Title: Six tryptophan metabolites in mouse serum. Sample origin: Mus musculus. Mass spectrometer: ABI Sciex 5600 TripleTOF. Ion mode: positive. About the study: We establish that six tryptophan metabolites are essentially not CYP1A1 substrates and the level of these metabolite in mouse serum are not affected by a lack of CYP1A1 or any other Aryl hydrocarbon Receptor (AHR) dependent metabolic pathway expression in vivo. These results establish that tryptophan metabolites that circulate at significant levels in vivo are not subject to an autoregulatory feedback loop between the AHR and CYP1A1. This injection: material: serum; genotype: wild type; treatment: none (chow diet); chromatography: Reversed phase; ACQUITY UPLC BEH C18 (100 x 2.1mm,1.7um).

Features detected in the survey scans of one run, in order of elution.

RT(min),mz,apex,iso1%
18.91,849.5389,1.0e3,-
18.91,789.5510,9.5e2,-
18.91,863.4008,8.0e2,-
18.91,818.0554,7.8e2,-
18.91,812.0231,6.8e2,-
18.91,838.6424,5.5e2,-
18.91,754.5297,4.5e2,-
18.95,770.0546,1.3e3,-
18.95,891.8155,1.2e3,-
18.95,777.5391,1.2e3,93
18.95,789.5354,1.1e3,-
18.95,717.5583,1.0e3,-
18.95,411.7635,8.5e2,-
18.95,867.6306,8.2e2,-
18.95,842.5185,3.6e2,-
18.99,805.0496,1.3e3,-
18.99,716.5601,9.6e2,-
18.99,771.6121,8.7e2,-
18.99,506.3542,7.0e2,-
18.99,857.5822,7.0e2,-
18.99,779.5849,6.8e2,-
19.04,815.6666,1.0e3,-
19.04,812.5271,1.0e3,-
19.04,788.0290,9.4e2,-
19.04,410.7585,7.9e2,-
19.04,729.5850,6.1e2,-
19.08,780.0886,1.3e3,-
19.08,621.3013,1.2e3,-
19.08,391.2755,1.2e3,-
19.08,787.5871,1.1e3,-
19.08,226.1796,1.1e3,-
19.08,823.5509,9.8e2,-
19.08,228.1949,9.4e2,-
19.08,811.0277,9.3e2,-
19.08,805.6135,9.1e2,-
19.08,765.5568,7.9e2,-
19.08,784.6402,7.3e2,-
19.08,397.1804,6.5e2,-
19.08,604.2917,6.3e2,-
19.08,803.9906,5.6e2,-
19.08,836.6649,4.9e2,-
19.08,835.6528,3.3e2,-
19.12,795.5773,1.1e3,-
19.12,928.4736,1.1e3,-
19.12,409.7479,7.6e2,-
19.12,411.2622,7.3e2,-
19.12,443.3307,6.4e2,-
19.12,906.5507,5.0e2,-
19.12,430.7457,4.0e2,-
19.17,793.5465,1.2e3,-
19.21,307.2614,4.1e2,-
19.21,309.2013,3.3e2,-
19.21,217.1031,3.3e2,-
19.21,108.0803,1.9e2,-
19.25,393.2917,3.4e2,-
19.25,305.1545,3.1e2,-
19.30,426.9961,1.4e2,-
19.30,144.9816,1.3e2,-
19.30,158.0029,1.1e2,-
19.38,61.0393,2.0e2,-
19.43,341.0952,1.5e2,-
19.47,212.8796,4.6e2,-
19.47,213.8864,2.8e2,-
19.47,353.8322,2.3e2,-
19.47,331.8838,2.2e2,-
19.47,360.8061,1.7e2,-
19.47,429.7277,1.7e2,-
19.47,173.0781,1.7e2,-
19.47,313.8092,1.3e2,-
19.47,225.9111,1.3e2,-
19.47,465.7077,7.9e1,-
19.47,215.8866,6.7e1,-
19.47,245.0766,5.3e1,-
19.51,253.9064,2.9e2,-
19.51,290.8586,2.1e2,-
19.51,312.8045,1.7e2,-
19.51,245.8547,1.3e2,-
19.51,368.8397,1.2e2,-
19.56,370.8329,4.6e2,31
19.56,402.8042,1.5e2,-
19.56,348.7799,1.3e2,-
19.56,270.8809,1.1e2,-
19.56,226.9081,1.1e2,-
19.56,210.8837,6.4e1,-
19.60,392.8085,1.0e2,-
19.60,286.8301,1.0e2,-
19.60,265.8586,7.6e1,-
19.64,189.9581,8.6e1,-
19.64,371.3151,6.8e1,-
19.68,295.8514,4.2e2,-
19.68,149.9548,2.3e2,-
19.68,284.8315,1.5e2,-
19.68,356.2807,1.0e2,-
19.68,349.8866,9.3e1,-
19.73,570.7101,2.6e2,-
19.73,423.7920,1.4e2,-
19.77,237.8688,6.8e1,-
19.81,447.7703,1.0e2,-
19.81,278.8531,1.0e2,-
